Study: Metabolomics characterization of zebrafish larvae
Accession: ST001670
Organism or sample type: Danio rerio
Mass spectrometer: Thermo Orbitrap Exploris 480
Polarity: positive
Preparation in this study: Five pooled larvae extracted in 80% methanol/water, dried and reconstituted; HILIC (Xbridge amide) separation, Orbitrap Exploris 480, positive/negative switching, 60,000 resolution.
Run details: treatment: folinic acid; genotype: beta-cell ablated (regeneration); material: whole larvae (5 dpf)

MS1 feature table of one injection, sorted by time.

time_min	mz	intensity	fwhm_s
3.86	719.058	4.9e5	15
3.86	94.841	1.8e5	9
3.86	340.047	1.7e5	16
3.86	553.059	1.1e5	7
3.86	446.054	8.3e4	7
3.86	79.008	7.7e4	4
3.87	873.074	1.1e5	16
3.87	342.044	8.8e4	18
3.87	287.044	8.3e4	14
3.88	803.541	3.4e5	25
3.88	500.277	1.7e5	19
3.88	510.391	1.7e5	8
3.88	285.047	1.4e5	16
3.89	177.043	2.4e5	14
3.89	872.077	1.1e5	7
3.89	874.074	1.0e5	10
3.89	509.460	8.1e4	25
3.89	708.496	7.7e4	8
3.90	181.038	8.0e4	15
3.92	606.450	5.9e5	8
3.92	504.307	2.7e5	8
3.92	496.292	1.2e5	3
3.92	221.086	1.2e5	29
3.94	341.305	1.7e5	7
3.94	721.055	1.5e5	17
3.94	464.314	1.5e5	8
3.95	478.293	2.4e5	10
3.95	580.434	2.3e5	7
3.95	334.059	1.7e5	6
3.95	424.145	1.2e5	10
3.96	188.128	3.0e5	17
3.96	212.092	2.4e5	6
3.96	208.097	1.6e5	11
3.96	236.092	1.4e5	7
3.96	344.124	7.7e4	42
3.97	178.086	9.8e4	5
3.97	422.807	9.6e4	5
3.98	194.057	2.2e5	6
3.98	182.081	1.7e5	19
3.98	216.123	1.4e5	19
3.98	313.274	1.0e5	9
3.98	435.814	9.7e4	7
3.99	139.050	6.1e5	10
3.99	252.073	5.3e5	32
3.99	94.729	5.0e5	24
3.99	170.118	4.7e5	16
3.99	223.095	4.5e5	29
3.99	165.064	3.6e5	19
3.99	463.128	3.6e5	5
3.99	358.113	2.7e5	31
3.99	94.841	2.5e5	18
3.99	476.275	1.4e5	5
3.99	121.040	1.3e5	9
3.99	151.061	1.3e5	16
3.99	311.110	1.1e5	16
3.99	87.625	1.1e5	7
3.99	94.727	1.1e5	19
3.99	214.082	1.1e5	9
3.99	241.093	9.1e4	18
3.99	694.421	7.9e4	25
3.99	340.103	7.8e4	20
4.00	267.156	2.6e5	8
4.00	221.092	1.3e5	10
4.02	97.620	1.2e5	8
4.03	150.055	3.4e5	15
4.03	79.029	1.3e5	288
4.03	468.343	1.1e5	9
4.03	875.540	8.4e4	14
4.04	202.180	1.6e5	30
4.04	222.084	1.2e5	14
4.05	852.597	3.4e5	13
4.05	233.149	1.5e5	14
4.05	316.065	1.2e5	14
4.05	97.731	1.0e5	5
4.05	852.468	8.6e4	5
4.05	314.119	8.4e4	24
4.06	244.081	4.8e5	11
4.06	234.062	3.0e5	33
4.06	580.361	1.7e5	7
4.06	440.314	1.7e5	7
4.06	874.536	1.7e5	14
4.06	420.405	1.6e5	25
4.06	87.625	1.3e5	4
4.06	260.054	9.2e4	9
4.06	206.067	9.1e4	25
4.06	251.078	8.0e4	23
4.06	737.531	7.7e4	13
4.09	85.076	1.4e5	3
4.09	736.528	1.2e5	21
4.09	787.511	8.7e4	27
4.11	826.595	1.5e5	23
4.13	82.053	3.9e5	5
4.13	512.371	3.9e5	9
4.13	87.625	1.3e5	3
4.13	302.086	1.2e5	13
4.13	726.507	1.2e5	23
4.14	281.107	1.7e5	18
4.14	364.100	9.5e4	14
4.14	387.112	9.4e4	19
4.15	92.948	1.1e5	7
4.17	786.507	1.9e5	24
4.17	784.549	1.6e5	31
4.19	82.053	4.1e5	9
4.19	194.097	1.8e5	22
4.21	403.378	1.4e5	23
4.22	89.396	9.1e4	12
4.24	88.076	2.7e5	138
4.24	197.096	1.0e5	25
4.25	752.522	5.6e5	24
4.25	407.119	1.8e5	22
4.25	878.657	9.7e4	11
4.25	97.843	8.1e4	12
4.27	85.076	5.8e5	3
4.27	866.570	3.1e5	25
4.28	702.214	5.1e5	25
4.28	97.731	3.5e5	25
4.28	92.948	2.1e5	13
4.28	243.134	1.8e5	20
4.28	89.396	1.5e5	5
4.28	878.683	1.1e5	14
4.28	858.504	1.1e5	15
4.31	704.212	2.4e5	26
4.32	93.059	1.0e5	18
4.36	97.620	6.5e5	26
4.36	867.574	1.8e5	26
4.36	97.618	1.6e5	24
4.36	878.458	1.4e5	28
4.36	705.213	1.2e5	25
4.37	82.053	3.4e5	4
4.37	676.547	1.8e5	26
4.39	101.071	3.0e5	3
4.40	277.104	1.2e5	18
4.41	762.544	5.7e5	26
4.41	675.544	4.2e5	26
4.41	258.060	3.1e5	26
4.41	89.396	2.2e5	7
4.41	92.948	1.8e5	3
4.41	614.176	1.3e5	18
4.41	89.507	1.1e5	12
4.42	254.088	6.0e5	28
4.42	531.170	4.8e5	18
4.42	238.084	4.6e5	25
4.42	180.088	3.9e5	23
4.42	236.057	1.4e5	5
4.42	219.070	1.3e5	26
4.42	195.071	1.3e5	28
4.42	74.025	8.7e4	11
4.43	278.072	1.1e5	14
4.47	319.085	3.3e5	35
4.47	750.542	1.9e5	34
4.47	262.130	1.7e5	24
4.47	628.382	1.4e5	3
4.47	118.061	1.3e5	14
4.47	193.059	1.1e5	16
4.48	190.180	6.2e5	25
4.48	613.173	3.8e5	29
4.48	210.062	1.5e5	28
4.48	89.507	1.5e5	6
4.48	846.564	1.3e5	24
4.48	328.089	8.5e4	28
4.49	763.547	3.0e5	27
4.49	92.948	1.6e5	12
4.49	532.172	1.1e5	16
4.50	82.053	4.3e5	15
4.53	261.127	4.1e5	51
4.53	236.090	3.5e5	23
4.53	101.071	2.1e5	3
4.53	278.104	1.7e5	22
4.53	370.099	1.1e5	24
4.53	751.545	8.4e4	30
4.54	236.062	4.5e5	25
4.54	334.055	3.6e5	35
4.54	296.116	2.4e5	29
4.54	314.129	1.3e5	22
4.54	209.086	1.1e5	29
4.54	252.087	1.1e5	7
4.54	345.075	1.0e5	12
4.54	74.025	9.9e4	12
4.54	299.108	8.0e4	11
4.54	801.553	7.9e4	18
4.55	327.141	2.6e5	34
4.58	134.081	1.0e5	15
4.58	191.184	9.6e4	22
4.59	92.286	1.3e5	11
4.59	82.048	9.3e4	14
4.59	94.953	8.9e4	9
4.60	174.149	9.8e4	12
4.62	296.127	1.1e5	16
4.63	224.078	6.5e5	26
4.63	713.560	6.3e5	25
4.63	701.559	1.2e5	29
4.63	93.059	8.5e4	12
4.64	762.506	4.0e5	33
4.64	87.625	1.1e5	19
4.64	788.566	1.1e5	29
4.64	112.059	9.1e4	45
4.64	236.166	9.1e4	9
4.64	92.398	8.7e4	5
4.64	94.953	7.7e4	3
4.66	198.059	2.8e5	18
4.66	341.157	2.1e5	36
4.66	89.507	1.6e5	9
4.66	478.446	8.3e4	23
4.66	804.455	7.8e4	22
4.66	202.072	7.8e4	11
4.67	191.048	3.4e5	18
4.67	124.039	1.1e5	11
4.68	728.523	1.7e5	41
4.68	265.076	9.9e4	18
4.69	812.520	4.0e5	69
4.69	296.081	1.6e5	17
4.69	608.465	1.2e5	16
4.69	715.567	1.0e5	15
4.69	74.025	8.0e4	9
4.71	89.396	3.7e5	35
4.71	89.507	1.7e5	6
4.71	92.398	1.2e5	5
4.72	86.729	2.2e5	13
4.72	817.557	1.9e5	30
4.72	763.510	1.7e5	31
4.72	274.274	1.5e5	10
4.73	101.071	1.9e5	3
4.73	99.055	1.7e5	3
4.73	83.060	1.6e5	3
4.73	236.128	8.2e4	31
4.73	97.844	7.7e4	12
4.74	202.107	1.2e5	18
4.74	97.620	1.1e5	7
4.74	352.115	9.0e4	29
4.74	496.304	8.7e4	41
4.76	211.095	1.4e5	20
4.77	322.097	9.8e4	20
4.77	267.128	7.7e4	22
4.78	816.553	3.2e5	35
4.78	738.544	9.3e4	27
4.78	679.511	8.1e4	22
4.81	689.560	4.9e5	22
4.81	86.729	2.4e5	3
4.81	734.577	1.9e5	27
4.81	89.507	1.4e5	3
4.82	766.537	7.6e5	31
4.82	839.541	5.6e5	33
4.82	351.112	4.7e5	37
4.82	678.507	1.7e5	25
4.82	274.176	1.4e5	24
4.82	174.112	1.3e5	18
4.82	156.102	1.2e5	18
4.82	86.840	1.1e5	16
4.82	97.844	8.2e4	12
4.83	882.591	5.6e5	34
4.83	87.625	9.4e4	20
4.85	143.081	2.5e5	21
4.85	663.454	1.0e5	65
4.86	283.124	7.2e5	27
4.88	804.518	1.9e5	5
4.89	286.201	8.0e4	45
4.90	89.731	1.1e5	12
4.91	265.155	2.3e5	18
4.91	78.176	8.7e4	6
4.92	326.075	4.8e5	31
4.92	310.274	4.2e5	12
4.92	89.620	2.7e5	12
4.92	718.583	2.0e5	33
4.92	161.092	1.8e5	16
4.92	240.109	1.4e5	25
4.92	292.263	1.1e5	12
4.92	735.579	8.4e4	24
4.92	281.107	8.0e4	33
4.93	82.048	1.1e5	24
4.95	178.107	3.8e5	23
4.95	830.530	2.9e5	11
4.95	101.071	2.7e5	3
4.95	166.072	2.5e5	20
4.95	124.087	2.4e5	3
4.95	89.731	1.2e5	4
4.95	311.278	1.0e5	12
4.97	82.053	4.7e5	31
4.99	92.286	6.6e5	33
4.99	92.398	3.3e5	27
4.99	304.102	3.1e5	27
4.99	92.284	1.4e5	32
5.00	295.165	1.7e5	26
5.01	704.523	3.2e5	42
5.01	334.125	2.4e5	30
5.01	873.583	1.4e5	29
5.02	340.173	3.3e5	24
5.02	830.490	9.0e4	18
5.02	235.119	7.9e4	20
5.03	239.248	1.2e5	14
5.07	78.176	1.3e5	7
5.08	872.580	2.2e5	35
5.09	518.317	1.1e5	27
5.10	742.539	1.4e5	40
5.10	830.673	1.0e5	26
5.11	765.563	3.3e5	46
5.11	429.217	1.5e5	16
5.11	270.106	1.5e5	54
5.11	177.048	1.4e5	75
5.11	830.465	1.2e5	29
5.11	145.067	1.1e5	17
5.11	299.096	9.5e4	22
5.11	812.580	9.5e4	40
5.13	282.279	2.1e5	16
5.13	719.584	7.9e4	26
5.15	137.038	1.8e5	7
5.15	259.220	1.6e5	18
5.15	705.527	1.5e5	37
5.15	562.343	1.4e5	29
5.16	145.060	2.9e5	19
5.17	272.101	2.2e5	14
5.17	540.331	1.3e5	27
5.18	300.290	3.5e5	18
5.18	295.066	1.0e5	13
5.20	160.031	8.1e4	14
5.22	282.103	2.6e5	15
5.22	89.396	1.0e5	6
5.22	888.623	8.7e4	27
5.22	88.062	7.8e4	19
5.23	137.052	3.0e5	18
5.23	139.050	8.6e4	13
5.23	319.246	8.3e4	19
5.24	584.356	1.7e5	27
5.27	282.089	7.0e5	15
5.27	168.033	2.9e5	18
5.27	144.044	1.7e5	19
5.27	182.104	1.7e5	19
5.28	764.559	6.7e5	48
5.28	857.589	5.5e5	43
5.28	138.043	5.4e5	20
5.28	145.053	5.1e5	22
5.28	175.002	1.9e5	18
5.28	650.897	1.1e5	26
5.28	168.088	1.0e5	14
5.28	719.573	9.8e4	6
5.28	281.086	9.3e4	13
5.28	88.062	8.4e4	17
5.30	606.370	1.8e5	32
5.30	814.538	1.7e5	18
5.30	291.094	1.0e5	12
5.31	202.144	2.2e5	29
5.31	82.048	1.5e5	7
5.32	304.300	1.2e5	18
5.32	236.058	9.8e4	4
5.32	613.174	8.6e4	7
5.33	137.039	2.0e5	9
5.33	193.163	1.1e5	12
5.33	781.463	8.3e4	7
5.34	628.383	1.6e5	26
5.34	78.287	1.2e5	17
5.34	591.191	9.8e4	17
5.35	432.137	1.3e5	12
5.35	864.553	8.4e4	28
5.35	146.058	8.3e4	16
5.36	316.223	1.8e5	18
5.37	237.075	5.8e5	28
5.37	182.048	1.8e5	14
5.37	334.055	1.5e5	18
5.37	319.084	1.5e5	18
5.37	310.078	7.7e4	24
5.39	89.842	7.9e4	7
5.40	263.142	2.9e5	17
5.41	327.141	8.9e4	11
5.41	262.201	7.8e4	10
5.42	236.062	2.7e5	29
5.42	85.076	2.1e5	5
5.42	195.070	1.9e5	21
5.42	198.155	1.1e5	27
5.42	672.910	8.0e4	30
5.43	374.132	1.4e5	13
5.43	238.127	9.8e4	6
5.43	84.062	7.8e4	12
5.43	501.359	7.7e4	28
5.44	236.094	3.2e5	28
5.44	236.065	2.2e5	20
5.44	650.395	1.9e5	14
5.44	137.053	1.8e5	5
5.44	372.116	1.4e5	16
5.44	196.083	1.0e5	14
5.44	743.541	8.5e4	37
5.44	735.603	7.7e4	19
5.46	694.422	1.3e5	13
5.46	672.409	1.1e5	14
5.46	84.062	8.0e4	5
5.48	238.114	3.6e5	22
5.48	78.287	1.4e5	9
5.48	752.558	9.1e4	28
5.48	807.475	8.8e4	5
5.48	815.541	8.4e4	27
5.49	555.167	1.4e5	18
5.49	204.085	1.1e5	15
5.49	716.434	8.5e4	4
5.50	533.185	3.7e5	17
5.50	78.176	3.7e5	29
5.50	276.050	3.6e5	26
5.50	780.629	2.5e5	26
5.50	184.073	2.0e5	24
5.50	716.523	2.0e5	19
5.50	727.575	1.3e5	29
5.50	725.557	9.0e4	30
5.50	221.080	7.9e4	32
